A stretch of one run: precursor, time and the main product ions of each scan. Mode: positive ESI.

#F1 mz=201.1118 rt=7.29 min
{"mz": [183.127, 173.196, 169.009, 155.018, 153.121, 147.075, 129.082, 111.142, 101.131],
 "intensity": [1000, 23, 35, 21, 23, 67, 956, 270, 36]}

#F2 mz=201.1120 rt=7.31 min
{"mz": [183.095, 168.999, 155.052, 147.067, 129.077, 111.072],
 "intensity": [1000, 36, 29, 73, 998, 285]}

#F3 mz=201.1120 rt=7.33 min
{"mz": [183.110, 173.077, 169.073, 155.043, 153.148, 147.087, 129.098, 111.107, 101.113],
 "intensity": [987, 21, 28, 23, 23, 71, 1000, 302, 40]}

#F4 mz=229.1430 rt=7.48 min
{"mz": [211.182, 193.134, 147.085, 141.139, 129.103, 111.065],
 "intensity": [1000, 112, 405, 38, 359, 68]}

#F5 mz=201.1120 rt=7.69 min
{"mz": [183.129, 169.064, 165.115, 157.047, 155.072, 147.089, 129.103, 111.133],
 "intensity": [995, 39, 26, 28, 54, 81, 1000, 292]}

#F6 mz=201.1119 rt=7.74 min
{"mz": [183.119, 173.132, 169.104, 157.094, 155.067, 147.086, 129.083, 111.103, 101.123],
 "intensity": [1000, 21, 56, 24, 45, 74, 946, 287, 38]}

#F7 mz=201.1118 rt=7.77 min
{"mz": [183.089, 173.129, 169.014, 165.200, 157.083, 155.107, 153.078, 147.083, 129.070, 111.081, 101.119],
 "intensity": [1000, 25, 56, 25, 21, 37, 23, 69, 943, 280, 50]}

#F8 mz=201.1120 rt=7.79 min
{"mz": [183.112, 173.200, 169.036, 165.152, 157.013, 155.015, 147.062, 129.058, 111.079, 101.129],
 "intensity": [1000, 27, 62, 29, 24, 38, 85, 936, 289, 42]}

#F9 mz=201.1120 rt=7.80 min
{"mz": [183.129, 169.023, 165.147, 157.043, 155.122, 147.093, 129.115, 111.089, 101.122],
 "intensity": [1000, 53, 33, 26, 37, 68, 995, 288, 38]}

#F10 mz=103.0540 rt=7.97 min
{"mz": [85.085, 84.028, 75.103, 56.057],
 "intensity": [1000, 103, 24, 36]}

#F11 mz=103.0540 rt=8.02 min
{"mz": [86.148, 85.074, 84.181, 77.146, 74.186, 72.141, 60.156, 59.120, 57.138],
 "intensity": [21, 1000, 120, 25, 51, 32, 32, 230, 20]}

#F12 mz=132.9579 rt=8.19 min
{"mz": [115.101, 105.098, 101.050, 97.118, 91.119, 90.038, 88.970, 88.046, 87.124, 86.110],
 "intensity": [81, 154, 389, 46, 43, 49, 1000, 88, 167, 186]}

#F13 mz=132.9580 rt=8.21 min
{"mz": [115.152, 105.083, 101.037, 97.087, 90.111, 89.007, 88.100, 87.097, 86.116],
 "intensity": [65, 144, 412, 32, 59, 1000, 88, 187, 140]}

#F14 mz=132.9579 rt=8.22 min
{"mz": [115.025, 105.075, 101.021, 97.120, 91.098, 90.025, 89.004, 88.019, 87.072, 86.122],
 "intensity": [52, 128, 433, 30, 34, 48, 1000, 84, 173, 148]}

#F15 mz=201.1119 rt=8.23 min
{"mz": [183.093, 173.165, 171.112, 169.026, 165.119, 157.069, 155.064, 147.077, 129.090, 111.082, 101.116],
 "intensity": [1000, 26, 31, 56, 25, 31, 78, 63, 939, 279, 34]}

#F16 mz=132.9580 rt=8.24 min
{"mz": [105.062, 100.981, 97.112, 91.117, 90.071, 88.948, 88.060, 87.032, 86.090],
 "intensity": [161, 388, 43, 36, 60, 1000, 85, 172, 133]}

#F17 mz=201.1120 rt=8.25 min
{"mz": [183.079, 173.153, 170.995, 169.096, 165.154, 157.059, 155.047, 153.167, 147.105, 129.050, 111.092, 101.091],
 "intensity": [1000, 26, 38, 55, 23, 25, 99, 23, 79, 918, 270, 39]}

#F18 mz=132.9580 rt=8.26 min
{"mz": [115.151, 105.074, 101.015, 97.133, 91.122, 90.116, 88.962, 88.053, 87.077],
 "intensity": [73, 132, 394, 42, 30, 54, 1000, 116, 177]}

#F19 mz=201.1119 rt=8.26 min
{"mz": [183.783, 183.105, 173.056, 170.995, 169.036, 165.165, 157.049, 155.061, 153.129, 147.053, 129.061, 111.089, 101.111],
 "intensity": [30, 1000, 30, 38, 67, 30, 25, 81, 22, 69, 971, 308, 44]}

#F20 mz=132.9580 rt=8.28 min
{"mz": [115.062, 101.039, 97.011, 91.064, 90.128, 88.948, 88.077, 87.076, 86.122],
 "intensity": [73, 434, 45, 45, 38, 1000, 86, 151, 167]}

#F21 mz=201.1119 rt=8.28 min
{"mz": [183.106, 173.192, 172.088, 171.025, 169.049, 157.061, 155.043, 147.068, 129.101, 111.093, 101.077],
 "intensity": [1000, 27, 23, 45, 56, 27, 94, 73, 950, 292, 44]}

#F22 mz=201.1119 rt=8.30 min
{"mz": [183.107, 173.040, 171.021, 169.044, 165.145, 157.082, 155.020, 153.168, 147.027, 129.078, 111.061],
 "intensity": [1000, 26, 50, 57, 26, 29, 126, 23, 69, 986, 275]}

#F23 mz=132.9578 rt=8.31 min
{"mz": [116.159, 115.096, 105.124, 101.070, 91.108, 90.070, 88.997, 88.080, 87.107],
 "intensity": [20, 74, 124, 390, 33, 42, 1000, 78, 182]}

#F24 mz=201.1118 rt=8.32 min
{"mz": [183.114, 173.101, 171.056, 169.070, 157.031, 155.023, 147.107, 129.094, 111.103],
 "intensity": [1000, 25, 49, 53, 31, 99, 80, 947, 284]}

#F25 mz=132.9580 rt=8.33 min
{"mz": [115.037, 101.065, 97.121, 91.089, 88.990, 88.099, 87.125],
 "intensity": [59, 436, 44, 43, 1000, 101, 176]}

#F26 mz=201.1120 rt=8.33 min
{"mz": [183.125, 173.014, 171.022, 169.107, 165.185, 157.010, 155.028, 153.177, 147.112, 129.068, 111.100, 101.091],
 "intensity": [1000, 24, 40, 38, 24, 21, 104, 21, 69, 943, 293, 34]}

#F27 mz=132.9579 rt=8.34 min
{"mz": [115.089, 105.093, 101.026, 97.028, 91.087, 90.044, 88.989, 88.061, 87.072, 86.113],
 "intensity": [66, 130, 401, 36, 23, 45, 1000, 81, 187, 133]}

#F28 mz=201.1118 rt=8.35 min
{"mz": [183.094, 173.122, 171.035, 169.024, 165.107, 157.032, 155.076, 153.137, 147.060, 129.097, 111.102],
 "intensity": [1000, 26, 47, 50, 26, 20, 107, 26, 69, 958, 274]}

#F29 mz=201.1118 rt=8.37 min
{"mz": [183.077, 173.079, 171.977, 170.980, 168.982, 165.144, 157.009, 155.056, 153.166, 147.085, 129.082, 111.084],
 "intensity": [1000, 36, 20, 58, 65, 27, 33, 128, 22, 71, 954, 295]}

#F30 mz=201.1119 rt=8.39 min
{"mz": [183.092, 173.076, 171.070, 169.034, 165.077, 157.077, 155.050, 147.076, 129.093, 111.078, 101.117],
 "intensity": [1000, 27, 52, 62, 24, 31, 136, 63, 898, 284, 33]}

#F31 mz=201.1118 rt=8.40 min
{"mz": [183.091, 173.152, 172.056, 170.921, 169.046, 157.054, 155.012, 147.115, 129.035, 111.092],
 "intensity": [1000, 34, 22, 65, 49, 21, 109, 69, 964, 293]}

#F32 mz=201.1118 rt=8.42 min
{"mz": [183.097, 173.059, 172.071, 171.002, 169.092, 165.065, 156.886, 155.029, 147.055, 129.058, 111.076, 101.086],
 "intensity": [1000, 29, 21, 63, 44, 27, 32, 129, 69, 925, 264, 40]}

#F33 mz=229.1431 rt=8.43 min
{"mz": [211.154, 199.111, 197.150, 193.124, 185.063, 147.074, 145.049, 141.113, 129.102, 111.102, 101.126],
 "intensity": [1000, 39, 42, 109, 25, 414, 21, 46, 357, 58, 26]}

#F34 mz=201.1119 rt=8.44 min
{"mz": [183.117, 173.084, 171.021, 169.041, 157.067, 155.060, 147.078, 129.126, 111.114, 101.118],
 "intensity": [1000, 37, 57, 54, 24, 131, 70, 893, 292, 37]}

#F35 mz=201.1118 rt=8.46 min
{"mz": [183.138, 173.124, 171.028, 169.013, 165.146, 157.046, 155.049, 147.107, 129.091, 111.087, 101.128],
 "intensity": [1000, 50, 59, 54, 31, 36, 120, 67, 912, 247, 37]}

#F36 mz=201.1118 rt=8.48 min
{"mz": [183.061, 173.091, 172.030, 170.995, 169.120, 157.119, 154.991, 153.113, 147.075, 129.063, 111.082, 101.105],
 "intensity": [1000, 29, 21, 56, 64, 34, 130, 22, 66, 963, 269, 40]}

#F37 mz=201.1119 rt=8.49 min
{"mz": [183.091, 173.059, 171.039, 168.999, 165.172, 157.023, 155.031, 153.062, 147.063, 129.061, 111.071, 101.140],
 "intensity": [1000, 37, 60, 53, 21, 27, 156, 24, 73, 880, 282, 42]}

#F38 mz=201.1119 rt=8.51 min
{"mz": [183.094, 173.088, 171.023, 169.008, 165.194, 156.993, 155.060, 147.099, 129.058, 111.105],
 "intensity": [1000, 39, 68, 67, 26, 36, 129, 60, 867, 259]}

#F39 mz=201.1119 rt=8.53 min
{"mz": [183.102, 173.072, 170.998, 169.062, 165.199, 157.016, 155.075, 153.154, 147.054, 129.064, 111.093],
 "intensity": [1000, 31, 79, 59, 23, 36, 168, 21, 81, 947, 270]}

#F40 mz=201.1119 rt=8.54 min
{"mz": [183.121, 173.121, 171.030, 169.025, 157.042, 155.062, 147.061, 129.103, 111.107, 101.118],
 "intensity": [1000, 30, 72, 49, 36, 147, 69, 887, 264, 31]}

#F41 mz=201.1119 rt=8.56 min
{"mz": [183.093, 173.091, 171.030, 169.081, 165.092, 157.000, 155.038, 147.068, 129.063, 111.088, 101.089],
 "intensity": [1000, 36, 81, 66, 25, 45, 170, 62, 889, 263, 38]}

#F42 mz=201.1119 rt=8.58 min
{"mz": [183.082, 173.121, 171.016, 169.028, 165.086, 157.042, 155.066, 153.171, 147.040, 145.075, 129.073, 111.085, 101.109],
 "intensity": [1000, 31, 77, 63, 22, 38, 167, 23, 70, 26, 905, 277, 33]}

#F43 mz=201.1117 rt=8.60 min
{"mz": [183.068, 173.040, 171.963, 171.008, 168.948, 165.180, 157.082, 155.035, 147.124, 129.046, 111.050],
 "intensity": [1000, 32, 28, 72, 47, 23, 34, 157, 66, 971, 289]}

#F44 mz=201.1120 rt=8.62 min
{"mz": [183.041, 173.075, 171.001, 169.030, 165.209, 157.007, 155.021, 153.149, 147.064, 129.069, 111.087],
 "intensity": [1000, 32, 62, 51, 25, 27, 151, 25, 71, 918, 284]}

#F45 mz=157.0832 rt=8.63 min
{"mz": [142.005, 140.046, 139.076, 129.115, 127.112, 125.040, 121.151, 115.123, 114.092, 113.083, 112.125, 111.149, 99.093, 97.055, 85.017],
 "intensity": [62, 78, 852, 239, 118, 1000, 87, 87, 39, 79, 48, 94, 26, 248, 121]}

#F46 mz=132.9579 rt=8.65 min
{"mz": [115.106, 105.051, 101.020, 91.126, 90.003, 88.995, 88.036],
 "intensity": [63, 144, 451, 39, 37, 1000, 69]}

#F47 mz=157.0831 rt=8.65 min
{"mz": [142.186, 140.036, 139.045, 129.158, 127.108, 126.069, 125.032, 115.041, 113.123, 112.068, 111.150, 110.106, 101.060, 99.115, 87.107, 85.062, 71.041],
 "intensity": [30, 53, 788, 205, 135, 122, 1000, 95, 95, 84, 152, 52, 39, 37, 26, 83, 34]}

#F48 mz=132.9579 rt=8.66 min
{"mz": [105.068, 101.032, 97.049, 90.095, 88.986, 88.096, 87.082, 86.122],
 "intensity": [120, 444, 23, 40, 1000, 71, 176, 171]}

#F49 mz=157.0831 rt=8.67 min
{"mz": [142.169, 140.088, 139.001, 129.101, 128.116, 127.113, 126.139, 125.020, 115.945, 115.100, 114.036, 113.074, 112.090, 111.090, 100.129, 95.112, 87.070, 85.081, 84.115, 83.068, 81.096, 71.054],
 "intensity": [44, 83, 716, 225, 24, 112, 55, 1000, 25, 75, 56, 109, 125, 183, 38, 32, 30, 59, 30, 48, 26, 29]}

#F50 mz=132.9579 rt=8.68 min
{"mz": [115.100, 105.081, 101.006, 91.119, 90.044, 88.988, 88.035, 87.071, 86.122],
 "intensity": [48, 145, 430, 28, 39, 1000, 73, 189, 191]}

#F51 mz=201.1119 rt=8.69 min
{"mz": [183.113, 173.050, 171.031, 169.008, 157.001, 155.064, 153.093, 147.078, 129.086, 111.111],
 "intensity": [1000, 29, 50, 51, 33, 108, 21, 72, 951, 278]}

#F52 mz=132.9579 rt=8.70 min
{"mz": [115.035, 105.028, 101.010, 97.078, 91.088, 90.065, 88.968, 88.101],
 "intensity": [46, 115, 449, 24, 34, 34, 1000, 75]}

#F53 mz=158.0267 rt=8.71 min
{"mz": [143.117, 141.099, 140.113, 130.145, 128.945, 128.157, 126.050, 125.153, 123.159, 122.122, 116.087, 115.107, 114.100, 113.120, 112.084, 111.040, 96.129, 85.098, 84.100],
 "intensity": [63, 360, 917, 343, 83, 85, 292, 74, 27, 25, 113, 58, 121, 150, 1000, 24, 29, 23, 116]}

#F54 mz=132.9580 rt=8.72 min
{"mz": [115.105, 105.061, 101.034, 90.090, 88.976, 88.037, 86.105],
 "intensity": [52, 140, 426, 53, 1000, 47, 151]}

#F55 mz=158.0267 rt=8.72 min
{"mz": [141.149, 140.176, 139.149, 131.092, 130.089, 128.118, 127.091, 126.073, 123.111, 114.146, 113.118, 112.104, 101.133, 87.018, 85.063],
 "intensity": [352, 882, 61, 68, 430, 120, 38, 366, 27, 141, 210, 1000, 31, 24, 37]}

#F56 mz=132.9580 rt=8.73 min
{"mz": [115.061, 105.047, 101.011, 97.088, 91.095, 90.057, 88.972, 88.016, 87.066, 86.110],
 "intensity": [59, 132, 416, 31, 25, 34, 1000, 54, 178, 178]}

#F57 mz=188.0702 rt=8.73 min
{"mz": [170.109, 160.133, 146.839],
 "intensity": [294, 64, 1000]}

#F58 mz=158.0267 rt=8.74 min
{"mz": [143.155, 142.076, 141.092, 140.165, 139.116, 132.145, 131.089, 130.118, 129.144, 128.096, 127.043, 126.129, 115.047, 114.051, 113.105, 112.067, 102.130, 96.034, 88.112, 74.100, 71.079, 58.073],
 "intensity": [77, 134, 256, 990, 114, 248, 93, 530, 65, 180, 39, 161, 69, 135, 208, 1000, 92, 45, 150, 58, 40, 55]}

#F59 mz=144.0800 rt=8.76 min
{"mz": [129.146, 127.996, 127.133, 126.115, 125.058, 118.039, 117.083, 115.112, 114.027, 113.111, 112.100, 111.138, 103.066, 102.119, 100.998, 100.006, 99.136, 88.068, 72.059],
 "intensity": [151, 55, 333, 556, 23, 115, 590, 84, 28, 25, 1000, 99, 52, 66, 187, 44, 65, 78, 43]}

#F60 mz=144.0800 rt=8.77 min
{"mz": [128.115, 127.131, 126.110, 117.149, 116.070, 114.996, 113.081, 112.059, 109.082, 101.140, 99.117, 98.131, 87.120, 85.065, 81.081, 74.100, 73.056],
 "intensity": [21, 1000, 689, 862, 295, 137, 48, 765, 34, 164, 292, 682, 65, 74, 25, 24, 30]}

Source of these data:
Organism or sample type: Homo sapiens
Acquired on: LTQ Orbitrap Velos (Thermo Scientific)
Study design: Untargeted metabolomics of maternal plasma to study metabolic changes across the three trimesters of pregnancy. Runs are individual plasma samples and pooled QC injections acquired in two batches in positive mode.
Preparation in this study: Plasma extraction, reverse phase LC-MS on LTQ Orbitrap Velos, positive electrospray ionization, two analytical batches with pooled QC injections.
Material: maternal plasma
Study: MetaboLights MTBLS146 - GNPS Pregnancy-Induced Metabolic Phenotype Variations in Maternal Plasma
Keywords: Homo sapiens
